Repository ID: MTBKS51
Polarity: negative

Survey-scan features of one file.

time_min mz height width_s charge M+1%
4.05 593.160 6.1e0 3 - -
4.07 785.200 4.3e1 6 - -
4.08 879.315 1.3e1 4 - -
4.08 100.932 5.1e0 4 - -
4.08 490.120 1.4e1 3 - -
4.08 123.901 3.0e0 4 - -
4.09 481.048 1.4e1 4 - -
4.09 103.923 1.2e1 5 - -
4.09 146.951 5.7e0 4 - -
4.10 747.243 1.8e1 3 - -
4.10 134.987 1.1e1 3 - -
4.11 172.830 1.3e1 10 - -
4.12 469.063 1.2e1 2 - -
4.12 146.947 8.3e0 4 - -
4.12 170.832 8.0e0 6 - -
4.12 125.875 6.7e0 7 - -
4.12 386.102 6.1e0 5 - -
4.14 267.089 3.8e1 4 - -
4.14 791.146 6.1e0 4 - -
4.14 633.281 1.3e1 4 - -
4.14 117.927 8.0e0 5 - -
4.15 223.057 1.4e1 3 - -
4.16 460.133 4.5e1 5 - -
4.16 1341.339 1.9e1 2 - -
4.17 460.121 3.7e1 4 1 35
4.17 162.982 1.1e1 13 - -
4.18 352.101 4.6e1 3 - -
4.18 784.133 1.1e1 4 - -
4.18 134.861 8.1e0 7 - -
4.19 404.092 2.8e1 2 - -
4.19 149.026 8.1e0 4 - -
4.19 469.966 1.0e1 3 - -
4.19 975.364 6.1e0 4 - -
4.19 174.883 4.1e0 6 - -
4.20 178.979 5.7e0 4 - -
4.21 209.047 2.5e1 5 - -
4.21 206.969 9.1e0 8 - -
4.22 551.168 4.4e1 7 - -
4.22 160.843 7.1e0 4 - -
4.23 372.034 1.4e1 3 - -
4.23 146.937 6.1e0 6 - -
4.24 116.928 3.0e1 3 - -
4.25 168.835 7.1e0 4 - -
4.25 725.196 7.1e0 4 - -
4.25 283.116 6.3e0 3 - -
4.25 646.054 2.9e1 3 - -
4.25 518.157 2.0e1 4 - -
4.26 693.065 4.6e1 3 - -
4.26 406.093 1.9e1 3 - -
4.27 692.057 4.9e1 5 - -
4.27 501.008 3.3e1 4 - -
4.27 996.253 1.1e1 3 - -
4.27 116.052 1.0e1 3 - -
4.27 115.916 6.9e0 8 - -
4.28 160.038 2.4e1 3 - -
4.28 422.031 1.6e1 3 - -
4.28 479.938 1.4e1 4 - -
4.29 421.043 3.4e1 3 - -
4.29 968.184 2.4e1 2 - -
4.29 161.046 2.0e1 6 - -
4.29 134.984 7.1e0 3 - -
4.30 101.022 2.7e1 3 - -
4.30 303.099 7.1e0 4 - -
4.30 877.344 4.1e0 5 - -
4.31 100.930 6.6e0 4 - -
4.31 270.867 5.1e0 4 - -
4.32 581.189 2.6e1 4 - -
4.33 623.153 3.9e1 4 - -
4.33 533.154 7.1e0 5 - -
4.33 118.993 5.1e0 3 - -
4.34 777.263 1.3e1 4 - -
4.34 162.987 8.1e0 4 - -
4.35 125.871 1.0e1 5 - -
4.35 115.920 1.2e1 2 - -
4.35 145.928 1.1e1 4 - -
4.35 134.988 8.1e0 3 - -
4.37 591.166 4.8e1 4 - -
4.37 741.197 1.2e1 3 - -
4.37 136.864 6.1e0 3 - -
4.38 616.173 3.0e0 4 - -
4.39 944.339 1.7e1 2 - -
4.39 180.901 4.1e0 4 - -
4.40 523.216 3.1e1 2 - -
4.40 697.223 1.3e1 3 - -
4.40 828.288 5.1e0 4 - -
4.41 125.876 1.0e1 4 - -
4.41 183.013 1.8e1 21 - -
4.41 170.836 8.1e0 4 - -
4.41 162.831 5.1e0 5 - -
4.42 103.919 1.1e1 15 - -
4.42 115.919 8.1e0 4 - -
4.42 114.934 5.1e0 4 - -
4.44 329.137 4.9e1 3 - -
4.44 739.202 4.8e1 3 - -
4.44 152.901 7.1e0 5 - -
4.45 132.866 9.2e0 6 - -
4.45 172.833 9.1e0 4 - -
4.46 913.247 8.1e0 4 - -
4.46 229.018 6.1e0 8 - -
4.46 633.257 3.5e1 4 - -
4.46 183.016 2.0e1 4 - -
4.46 102.946 2.0e1 9 - -
4.46 134.868 9.1e0 3 - -
4.46 897.270 6.1e0 3 - -
4.46 285.937 3.0e0 3 - -
4.47 795.297 1.9e1 3 - -
4.47 631.236 1.7e1 3 - -
4.48 262.855 5.1e0 3 - -
4.49 146.935 8.9e0 13 - -
4.49 178.979 6.1e0 7 - -
4.51 557.020 4.8e1 3 - -
4.51 571.980 2.6e1 4 - -
4.51 152.895 2.5e1 5 - -
4.51 612.936 2.4e1 3 - -
4.51 995.077 1.7e1 3 - -
4.51 287.906 1.1e1 3 - -
4.52 957.129 4.9e1 3 - -
4.52 445.034 4.8e1 4 - -
4.52 283.989 4.7e1 2 - -
4.52 511.057 4.4e1 5 - -
4.52 519.023 3.4e1 2 - -
4.52 1025.264 3.1e1 2 - -
4.52 154.054 2.9e1 2 - -
4.52 383.058 2.7e1 3 - -
4.52 548.988 2.0e1 3 - -
4.53 565.956 2.0e1 4 - -
4.53 168.839 7.1e0 3 - -
4.54 739.204 5.1e1 4 - -
4.54 466.063 3.9e1 3 - -
4.54 610.938 1.1e1 4 - -
4.54 179.051 5.1e0 3 - -
4.55 581.171 2.2e1 4 - -
4.55 839.488 7.1e0 3 - -
4.56 116.927 5.3e1 20 - -
4.56 510.054 4.5e1 5 - -
4.57 485.108 4.3e1 3 - -
4.57 839.259 5.1e0 9 - -
4.58 753.218 4.8e1 5 - -
4.58 115.925 7.1e0 2 - -
4.58 798.245 4.6e0 5 - -
4.59 206.970 9.1e0 4 - -
4.59 723.218 8.1e0 3 - -
4.61 640.145 2.9e1 3 - -
4.61 792.991 9.1e0 5 - -
4.62 1155.319 4.5e1 4 - -
4.62 645.133 2.9e1 4 - -
4.62 702.021 2.2e1 4 - -
4.62 685.070 1.9e1 2 - -
4.62 740.005 1.4e1 4 - -
4.62 603.604 1.3e1 3 - -
4.62 229.023 7.1e0 6 - -
4.63 665.133 2.3e1 4 - -
4.63 747.999 7.8e0 4 - -
4.63 991.366 3.8e1 5 1 57
4.63 1013.278 1.3e1 3 - -
4.63 868.275 8.1e0 5 - -
4.64 103.919 1.4e1 4 - -
4.64 973.352 1.3e1 4 - -
4.65 613.094 6.1e0 3 - -
4.66 747.228 4.1e0 5 - -
4.67 162.897 7.3e0 5 - -
4.68 102.949 2.3e1 7 - -
4.68 170.829 1.7e1 12 - -
4.68 1019.400 4.1e0 6 - -
4.68 922.300 3.0e0 5 - -
4.68 575.124 1.8e1 4 - -
4.68 447.049 1.1e1 4 - -
4.68 646.050 5.1e0 6 - -
4.69 608.164 1.5e1 2 - -
4.70 448.055 2.1e1 4 - -
4.70 360.146 1.6e1 4 - -
4.70 162.984 1.1e1 5 - -
4.73 454.015 2.7e1 4 - -
4.73 372.036 1.0e1 5 - -
4.74 173.870 8.1e0 5 - -
4.74 405.172 1.2e1 3 - -
4.75 115.920 1.1e1 10 - -
4.75 795.269 8.1e0 4 - -
4.75 701.234 5.1e0 4 - -
4.75 951.310 3.0e0 3 - -
4.76 555.212 1.8e1 7 - -
4.76 101.026 6.1e0 7 - -
4.76 127.869 5.1e0 3 - -
4.77 807.281 1.3e1 2 - -
4.77 622.036 6.4e0 4 - -
4.77 160.840 6.1e0 5 - -
4.78 172.826 1.0e1 5 - -
4.78 190.927 5.1e0 4 - -
4.79 855.309 2.9e1 6 - -
4.79 102.945 1.9e1 9 - -
4.79 118.991 9.1e0 3 - -
4.80 387.160 3.8e1 5 - -
4.80 354.100 1.2e1 5 - -
4.80 145.928 9.9e0 2 - -
4.80 194.051 7.1e0 3 - -
4.80 820.277 5.1e0 3 - -
4.81 225.111 3.5e1 3 - -
4.82 753.229 4.3e1 4 - -
4.82 585.197 2.1e1 5 - -
4.82 605.034 1.6e1 4 - -
